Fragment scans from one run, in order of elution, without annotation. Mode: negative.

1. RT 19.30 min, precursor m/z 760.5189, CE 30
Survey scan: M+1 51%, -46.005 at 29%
| m/z | rel. int. |
|---|---|
| 255.233 | 100 |
| 281.249 | 65 |
| 152.997 | 63 |
| 78.959 | 29 |
| 253.218 | 21 |
| 391.226 | 19 |
| 409.237 | 9 |
| 417.242 | 9 |
| 96.971 | 5 |
| 435.253 | 5 |

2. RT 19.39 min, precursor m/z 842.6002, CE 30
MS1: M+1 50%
| m/z | rel. int. |
|---|---|
| 279.233 | 100 |
| 295.264 | 43 |
| 293.249 | 40 |
| 281.249 | 39 |
| 267.233 | 32 |
| 307.264 | 19 |
| 303.233 | 12 |
| 359.296 | 8 |
| 168.044 | 6 |
| 78.959 | 4 |

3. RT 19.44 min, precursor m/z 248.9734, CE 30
| m/z | rel. int. |
|---|---|
| 248.974 | 100 |
| 97.260 | 2 |
| 97.263 | 2 |

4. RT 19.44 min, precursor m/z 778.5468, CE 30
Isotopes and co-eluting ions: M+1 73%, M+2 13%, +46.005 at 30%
| m/z | rel. int. |
|---|---|
| 303.233 | 100 |
| 295.265 | 71 |
| 329.249 | 45 |
| 259.243 | 15 |
| 140.013 | 9 |
| 196.039 | 8 |
| 255.233 | 7 |
| 78.959 | 4 |
| 466.330 | 4 |
| 492.309 | 3 |

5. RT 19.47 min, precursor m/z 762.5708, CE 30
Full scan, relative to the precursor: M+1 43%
| m/z | rel. int. |
|---|---|
| 253.218 | 100 |
| 466.331 | 7 |
| 448.320 | 3 |
| 254.221 | 3 |
| 255.233 | 3 |

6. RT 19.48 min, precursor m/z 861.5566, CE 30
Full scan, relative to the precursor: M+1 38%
| m/z | rel. int. |
|---|---|
| 241.012 | 100 |
| 281.249 | 76 |
| 283.264 | 63 |
| 279.233 | 50 |
| 152.997 | 36 |
| 307.265 | 33 |
| 861.556 | 28 |
| 78.959 | 28 |
| 255.233 | 26 |
| 223.002 | 25 |

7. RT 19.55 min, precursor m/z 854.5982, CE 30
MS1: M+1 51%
| m/z | rel. int. |
|---|---|
| 331.265 | 100 |
| 255.233 | 59 |
| 305.249 | 10 |
| 281.249 | 9 |
| 168.044 | 6 |
| 332.268 | 5 |
| 224.070 | 4 |
| 480.310 | 4 |
| 287.275 | 3 |

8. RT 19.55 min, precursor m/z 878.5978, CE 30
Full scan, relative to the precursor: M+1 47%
| m/z | rel. int. |
|---|---|
| 283.264 | 100 |
| 327.233 | 67 |
| 283.243 | 39 |
| 168.044 | 11 |
| 508.341 | 11 |
| 224.070 | 9 |
| 229.196 | 7 |
| 78.959 | 3 |
| 328.237 | 3 |
| 284.268 | 3 |

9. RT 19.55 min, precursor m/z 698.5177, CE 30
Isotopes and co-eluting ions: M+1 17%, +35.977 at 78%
| m/z | rel. int. |
|---|---|
| 253.218 | 100 |
| 277.217 | 27 |
| 462.299 | 5 |
| 438.299 | 5 |
| 281.248 | 3 |

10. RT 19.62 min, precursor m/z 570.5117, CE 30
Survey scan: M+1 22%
| m/z | rel. int. |
|---|---|
| 491.312 | 100 |
| 389.203 | 84 |
| 99.028 | 82 |
| 506.373 | 78 |
| 499.938 | 75 |

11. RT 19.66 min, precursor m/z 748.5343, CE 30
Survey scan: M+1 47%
| m/z | rel. int. |
|---|---|
| 329.249 | 100 |
| 436.284 | 18 |
| 285.259 | 9 |
| 418.273 | 7 |
| 196.039 | 5 |
| 140.013 | 5 |
| 255.233 | 4 |
| 303.233 | 4 |
| 330.253 | 4 |
| 78.959 | 4 |

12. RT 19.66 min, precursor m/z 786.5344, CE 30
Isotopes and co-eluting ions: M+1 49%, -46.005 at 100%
| m/z | rel. int. |
|---|---|
| 152.997 | 100 |
| 283.264 | 99 |
| 281.249 | 97 |
| 279.233 | 79 |
| 78.959 | 53 |
| 419.257 | 16 |
| 417.241 | 13 |
| 96.971 | 11 |
| 437.268 | 8 |
| 435.253 | 7 |

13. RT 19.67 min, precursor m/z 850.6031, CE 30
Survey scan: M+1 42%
| m/z | rel. int. |
|---|---|
| 327.233 | 100 |
| 283.243 | 59 |
| 480.347 | 49 |
| 241.012 | 15 |
| 329.248 | 12 |
| 282.252 | 10 |
| 303.232 | 8 |
| 779.320 | 8 |
| 666.986 | 8 |
| 160.087 | 8 |

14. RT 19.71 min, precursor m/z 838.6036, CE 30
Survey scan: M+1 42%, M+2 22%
| m/z | rel. int. |
|---|---|
| 305.249 | 100 |
| 303.233 | 40 |
| 329.249 | 34 |
| 333.280 | 13 |
| 152.997 | 10 |
| 490.331 | 5 |
| 492.344 | 4 |
| 283.264 | 4 |
| 281.250 | 4 |
| 472.316 | 3 |

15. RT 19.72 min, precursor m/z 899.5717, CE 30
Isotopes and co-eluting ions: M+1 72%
| m/z | rel. int. |
|---|---|
| 297.280 | 100 |
| 303.233 | 86 |
| 241.012 | 70 |
| 152.997 | 31 |
| 433.273 | 25 |
| 899.568 | 22 |
| 223.002 | 21 |
| 613.337 | 11 |
| 112.987 | 10 |
| 595.325 | 10 |

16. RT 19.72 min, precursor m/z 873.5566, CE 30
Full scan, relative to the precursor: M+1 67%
| m/z | rel. int. |
|---|---|
| 241.012 | 100 |
| 291.233 | 81 |
| 283.265 | 73 |
| 152.997 | 38 |
| 305.249 | 37 |
| 269.249 | 26 |
| 223.002 | 23 |
| 297.038 | 21 |
| 873.554 | 21 |
| 78.959 | 20 |

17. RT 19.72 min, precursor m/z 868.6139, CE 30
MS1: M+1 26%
| m/z | rel. int. |
|---|---|
| 305.249 | 100 |
| 281.249 | 52 |
| 295.264 | 39 |
| 319.265 | 28 |
| 303.233 | 16 |
| 279.233 | 14 |
| 333.280 | 7 |
| 168.044 | 6 |
| 267.232 | 6 |
| 269.248 | 5 |

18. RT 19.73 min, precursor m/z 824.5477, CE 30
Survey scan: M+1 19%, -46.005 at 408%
| m/z | rel. int. |
|---|---|
| 269.249 | 100 |
| 152.997 | 58 |
| 331.264 | 42 |
| 78.959 | 37 |
| 405.241 | 27 |
| 228.174 | 10 |
| 525.597 | 8 |
| 560.982 | 7 |
| 283.264 | 7 |
| 395.114 | 7 |

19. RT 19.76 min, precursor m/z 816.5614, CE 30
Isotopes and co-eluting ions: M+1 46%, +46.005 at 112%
| m/z | rel. int. |
|---|---|
| 309.280 | 100 |
| 255.233 | 92 |
| 279.233 | 55 |
| 293.249 | 51 |
| 327.233 | 38 |
| 281.249 | 32 |
| 283.243 | 31 |
| 267.232 | 20 |
| 280.237 | 17 |
| 140.013 | 15 |

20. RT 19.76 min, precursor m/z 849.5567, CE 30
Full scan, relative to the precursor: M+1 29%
| m/z | rel. int. |
|---|---|
| 281.249 | 100 |
| 241.012 | 82 |
| 152.997 | 74 |
| 269.248 | 29 |
| 255.233 | 26 |
| 297.280 | 25 |
| 295.264 | 17 |
| 815.637 | 15 |
| 253.217 | 15 |
| 510.605 | 14 |

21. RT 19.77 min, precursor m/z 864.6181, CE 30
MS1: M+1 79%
| m/z | rel. int. |
|---|---|
| 355.265 | 100 |
| 329.250 | 41 |
| 466.331 | 29 |
| 311.275 | 20 |
| 283.263 | 7 |
| 804.600 | 6 |
| 303.233 | 6 |
| 277.218 | 6 |
| 482.048 | 6 |
| 448.319 | 5 |

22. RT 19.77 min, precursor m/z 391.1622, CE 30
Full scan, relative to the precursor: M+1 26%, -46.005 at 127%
| m/z | rel. int. |
|---|---|
| 266.986 | 100 |
| 119.982 | 20 |
| 202.929 | 19 |
| 191.192 | 19 |
| 220.901 | 18 |
| 63.958 | 17 |
| 203.850 | 17 |
| 55.067 | 16 |

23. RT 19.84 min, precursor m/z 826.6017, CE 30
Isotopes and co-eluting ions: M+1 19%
| m/z | rel. int. |
|---|---|
| 303.233 | 100 |
| 480.346 | 18 |
| 259.243 | 5 |
| 227.767 | 3 |
| 70.937 | 3 |
| 498.915 | 3 |
| 429.704 | 2 |
| 781.204 | 2 |
| 359.834 | 2 |
| 222.280 | 2 |

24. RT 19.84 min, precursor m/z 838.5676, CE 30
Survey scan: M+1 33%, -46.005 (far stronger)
| m/z | rel. int. |
|---|---|
| 303.233 | 100 |
| 305.249 | 68 |
| 283.265 | 47 |
| 152.997 | 40 |
| 329.248 | 35 |
| 333.280 | 30 |
| 78.959 | 21 |
| 281.249 | 12 |
| 301.217 | 7 |
| 792.411 | 7 |

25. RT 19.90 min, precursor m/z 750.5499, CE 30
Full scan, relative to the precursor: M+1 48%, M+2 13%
| m/z | rel. int. |
|---|---|
| 329.249 | 100 |
| 330.252 | 96 |
| 438.299 | 18 |
| 439.303 | 15 |
| 285.259 | 11 |
| 286.262 | 10 |
| 420.289 | 8 |
| 421.292 | 7 |
| 59.014 | 4 |
| 140.013 | 3 |

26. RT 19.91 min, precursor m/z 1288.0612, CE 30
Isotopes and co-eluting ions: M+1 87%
| m/z | rel. int. |
|---|---|
| 329.249 | 100 |
| 438.300 | 16 |
| 285.259 | 9 |
| 420.289 | 6 |
| 750.550 | 6 |
| 330.252 | 4 |

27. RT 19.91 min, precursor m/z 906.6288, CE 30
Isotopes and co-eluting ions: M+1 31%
| m/z | rel. int. |
|---|---|
| 329.249 | 100 |
| 309.280 | 56 |
| 255.233 | 22 |
| 168.044 | 8 |
| 285.260 | 8 |
| 281.249 | 7 |
| 224.070 | 4 |
| 534.357 | 3 |
| 303.234 | 3 |
| 357.281 | 3 |

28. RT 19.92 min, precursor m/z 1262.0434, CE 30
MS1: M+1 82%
| m/z | rel. int. |
|---|---|
| 303.233 | 100 |
| 438.300 | 17 |
| 259.243 | 9 |
| 420.289 | 5 |
| 304.237 | 5 |
| 724.532 | 4 |

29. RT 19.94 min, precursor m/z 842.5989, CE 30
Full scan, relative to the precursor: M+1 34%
| m/z | rel. int. |
|---|---|
| 255.233 | 100 |
| 305.249 | 52 |
| 319.265 | 44 |
| 306.253 | 15 |
| 269.248 | 12 |
| 307.256 | 8 |
| 168.044 | 4 |
| 293.248 | 3 |
| 224.070 | 3 |
| 669.518 | 2 |

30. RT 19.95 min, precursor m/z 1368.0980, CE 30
| m/z | rel. int. |
|---|---|
| 281.249 | 100 |
| 770.576 | 5 |
| 282.252 | 5 |
| 506.326 | 4 |
| 253.218 | 4 |
| 168.044 | 2 |

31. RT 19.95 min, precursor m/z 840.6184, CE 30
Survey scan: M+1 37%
| m/z | rel. int. |
|---|---|
| 305.249 | 100 |
| 492.346 | 7 |
| 281.248 | 4 |
| 474.334 | 3 |

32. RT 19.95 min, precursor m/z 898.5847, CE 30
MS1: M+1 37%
| m/z | rel. int. |
|---|---|
| 112.987 | 100 |
| 281.249 | 7 |

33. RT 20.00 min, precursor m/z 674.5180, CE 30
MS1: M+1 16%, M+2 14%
| m/z | rel. int. |
|---|---|
| 253.218 | 100 |
| 438.299 | 7 |
| 281.249 | 6 |
| 152.997 | 5 |
| 420.289 | 4 |
| 78.959 | 3 |
| 282.252 | 3 |
| 255.233 | 3 |
| 254.221 | 2 |

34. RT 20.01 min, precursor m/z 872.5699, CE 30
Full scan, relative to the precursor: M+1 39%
| m/z | rel. int. |
|---|---|
| 112.987 | 100 |
| 281.249 | 5 |
| 255.233 | 3 |
| 87.009 | 2 |

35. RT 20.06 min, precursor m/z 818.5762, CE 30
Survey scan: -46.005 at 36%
| m/z | rel. int. |
|---|---|
| 281.249 | 100 |
| 357.280 | 31 |
| 331.265 | 8 |
| 140.013 | 4 |
| 307.265 | 3 |
| 440.655 | 3 |
| 279.234 | 2 |
| 700.831 | 2 |
| 196.039 | 2 |
| 659.343 | 2 |

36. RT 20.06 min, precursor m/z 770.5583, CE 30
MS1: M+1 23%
| m/z | rel. int. |
|---|---|
| 281.249 | 100 |
| 168.044 | 3 |
| 282.253 | 2 |

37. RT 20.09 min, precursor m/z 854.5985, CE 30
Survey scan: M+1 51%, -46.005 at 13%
| m/z | rel. int. |
|---|---|
| 303.233 | 100 |
| 283.264 | 55 |
| 259.243 | 9 |
| 168.044 | 6 |
| 508.341 | 5 |
| 304.237 | 5 |
| 224.070 | 5 |
| 284.268 | 2 |

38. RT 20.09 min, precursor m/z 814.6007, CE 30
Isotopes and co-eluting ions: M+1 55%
| m/z | rel. int. |
|---|---|
| 305.249 | 100 |
| 466.331 | 8 |
| 283.264 | 4 |
| 306.253 | 4 |
| 448.320 | 4 |
| 152.997 | 3 |
| 284.268 | 3 |
| 78.959 | 2 |

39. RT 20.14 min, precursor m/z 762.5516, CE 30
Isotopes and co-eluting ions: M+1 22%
| m/z | rel. int. |
|---|---|
| 329.249 | 100 |
| 253.217 | 86 |
| 295.265 | 34 |
| 327.234 | 28 |
| 255.233 | 21 |
| 283.244 | 21 |
| 296.268 | 12 |
| 450.298 | 11 |
| 452.314 | 10 |
| 285.259 | 10 |

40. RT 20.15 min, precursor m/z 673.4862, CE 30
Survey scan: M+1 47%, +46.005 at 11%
| m/z | rel. int. |
|---|---|
| 255.233 | 100 |
| 281.249 | 79 |
| 152.997 | 64 |
| 78.959 | 31 |
| 253.217 | 27 |
| 391.226 | 6 |
| 96.971 | 5 |
| 409.237 | 4 |
| 417.243 | 2 |
| 435.252 | 2 |

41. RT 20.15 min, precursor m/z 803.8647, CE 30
| m/z | rel. int. |
|---|---|
| 281.249 | 100 |
| 255.233 | 50 |
| 168.044 | 4 |
| 480.310 | 3 |
| 224.070 | 2 |

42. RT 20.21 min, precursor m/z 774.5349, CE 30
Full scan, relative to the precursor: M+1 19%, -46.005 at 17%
| m/z | rel. int. |
|---|---|
| 269.249 | 100 |
| 152.997 | 84 |
| 283.264 | 42 |
| 78.959 | 42 |
| 281.249 | 33 |
| 267.233 | 21 |
| 405.242 | 18 |
| 295.265 | 8 |
| 255.233 | 7 |
| 419.257 | 7 |

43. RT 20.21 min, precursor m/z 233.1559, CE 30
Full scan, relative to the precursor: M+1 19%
| m/z | rel. int. |
|---|---|
| 233.155 | 100 |
| 83.051 | 1 |

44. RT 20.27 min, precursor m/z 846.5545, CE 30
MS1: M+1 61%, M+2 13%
| m/z | rel. int. |
|---|---|
| 112.987 | 100 |
| 255.233 | 5 |

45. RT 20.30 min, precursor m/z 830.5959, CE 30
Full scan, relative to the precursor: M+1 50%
| m/z | rel. int. |
|---|---|
| 255.233 | 100 |
| 307.265 | 91 |
| 281.249 | 86 |
| 168.044 | 8 |
| 253.218 | 6 |
| 224.070 | 4 |
| 309.280 | 3 |
| 308.268 | 3 |
| 256.236 | 3 |
| 279.233 | 3 |

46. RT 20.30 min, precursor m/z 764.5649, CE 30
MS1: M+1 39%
| m/z | rel. int. |
|---|---|
| 329.249 | 100 |
| 452.315 | 14 |
| 285.259 | 8 |
| 434.305 | 7 |
| 253.217 | 4 |
| 254.221 | 3 |

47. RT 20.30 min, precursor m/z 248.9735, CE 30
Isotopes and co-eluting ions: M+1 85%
| m/z | rel. int. |
|---|---|
| 248.974 | 100 |
| 228.990 | 1 |
| 168.991 | 1 |

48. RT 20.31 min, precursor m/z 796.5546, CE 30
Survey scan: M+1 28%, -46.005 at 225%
| m/z | rel. int. |
|---|---|
| 405.278 | 100 |
| 61.988 | 74 |
| 281.249 | 42 |
| 78.959 | 26 |
| 279.233 | 23 |
| 309.280 | 12 |
| 255.233 | 9 |
| 406.280 | 6 |
| 746.420 | 6 |
| 670.631 | 6 |

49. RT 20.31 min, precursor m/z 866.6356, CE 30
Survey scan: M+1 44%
| m/z | rel. int. |
|---|---|
| 331.265 | 100 |
| 492.346 | 12 |
| 474.336 | 5 |
| 332.268 | 2 |
| 287.275 | 2 |

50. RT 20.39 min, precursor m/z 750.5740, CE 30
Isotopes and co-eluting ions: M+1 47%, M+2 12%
| m/z | rel. int. |
|---|---|
| 241.218 | 100 |
| 255.233 | 26 |
| 466.331 | 8 |
| 329.249 | 6 |
| 301.218 | 6 |
| 305.249 | 5 |
| 227.202 | 4 |
| 448.320 | 3 |
| 438.299 | 2 |

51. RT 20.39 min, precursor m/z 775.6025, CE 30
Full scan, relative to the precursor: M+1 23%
| m/z | rel. int. |
|---|---|
| 168.044 | 100 |
| 715.580 | 93 |
| 78.959 | 31 |
| 267.233 | 13 |
| 716.584 | 6 |
| 122.986 | 2 |

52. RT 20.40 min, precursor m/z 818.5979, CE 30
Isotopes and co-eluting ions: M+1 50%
| m/z | rel. int. |
|---|---|
| 281.249 | 100 |
| 269.249 | 85 |
| 309.280 | 9 |
| 112.987 | 9 |
| 329.249 | 6 |
| 282.252 | 6 |
| 168.044 | 5 |
| 224.070 | 5 |
| 241.217 | 4 |
| 303.233 | 3 |

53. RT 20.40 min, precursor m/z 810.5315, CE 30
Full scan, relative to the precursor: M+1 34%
| m/z | rel. int. |
|---|---|
| 281.249 | 100 |
| 282.252 | 3 |
| 478.294 | 3 |
| 196.039 | 3 |
| 140.013 | 2 |

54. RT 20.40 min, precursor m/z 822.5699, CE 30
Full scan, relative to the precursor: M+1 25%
| m/z | rel. int. |
|---|---|
| 405.278 | 100 |
| 78.959 | 26 |
| 423.290 | 15 |
| 281.249 | 4 |
| 61.988 | 3 |
| 820.432 | 2 |
| 236.915 | 2 |
| 724.666 | 2 |
| 184.017 | 2 |
| 389.081 | 2 |

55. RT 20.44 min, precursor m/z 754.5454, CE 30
| m/z | rel. int. |
|---|---|
| 305.249 | 100 |
| 269.249 | 33 |
| 319.265 | 29 |
| 255.233 | 18 |
| 306.253 | 16 |
| 140.013 | 6 |
| 196.038 | 5 |
| 242.221 | 5 |
| 721.610 | 4 |
| 70.082 | 4 |

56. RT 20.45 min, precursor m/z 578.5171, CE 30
| m/z | rel. int. |
|---|---|
| 227.851 | 100 |
| 352.233 | 78 |
| 521.419 | 66 |
| 215.171 | 63 |
| 258.072 | 58 |
| 70.080 | 55 |

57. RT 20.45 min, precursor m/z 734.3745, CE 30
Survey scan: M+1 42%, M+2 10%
| m/z | rel. int. |
|---|---|
| 196.148 | 100 |
| 604.353 | 99 |
| 356.353 | 90 |
| 672.145 | 90 |
| 131.850 | 81 |

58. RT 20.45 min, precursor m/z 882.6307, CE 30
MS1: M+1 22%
| m/z | rel. int. |
|---|---|
| 281.249 | 100 |
| 333.280 | 56 |
| 253.218 | 9 |
| 279.233 | 8 |
| 335.297 | 7 |
| 224.070 | 6 |
| 168.044 | 5 |
| 361.311 | 3 |
| 305.249 | 3 |
| 309.280 | 3 |

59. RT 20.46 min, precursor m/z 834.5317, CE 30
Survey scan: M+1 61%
| m/z | rel. int. |
|---|---|
| 303.233 | 100 |
| 283.265 | 71 |
| 279.233 | 11 |
| 280.237 | 10 |
| 284.268 | 10 |
| 140.013 | 8 |
| 196.038 | 7 |
| 259.243 | 4 |
| 281.239 | 4 |
| 78.959 | 3 |

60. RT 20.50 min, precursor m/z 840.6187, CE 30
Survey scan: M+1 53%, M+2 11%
| m/z | rel. int. |
|---|---|
| 331.265 | 100 |
| 466.331 | 13 |
| 283.265 | 13 |
| 284.268 | 11 |
| 152.997 | 10 |
| 332.268 | 8 |
| 78.959 | 7 |
| 305.249 | 4 |
| 285.271 | 4 |
| 448.320 | 4 |

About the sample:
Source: Homo sapiens
Acquired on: Thermo Q Exactive Orbitrap
Preparation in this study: Cells scraped, lipids extracted with methanol/MTBE/water, upper phase dried; reversed-phase C18 LC on Thermo Q Exactive Orbitrap with positive/negative polarity switching.
Strain: MiaPaCa-2
Material: pancreatic cancer cells
Extract: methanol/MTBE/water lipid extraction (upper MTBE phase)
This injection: chromatography: Reversed phase; Cadenza CD-C18 HPLC column (3.0 μm) 2.0 mm i.d. x 150 mm length (Imtakt, CD025)
Title: The effects of cystine limitation stress adaptation (CLSA) to lipidomics changes in pancreatic cancer cells
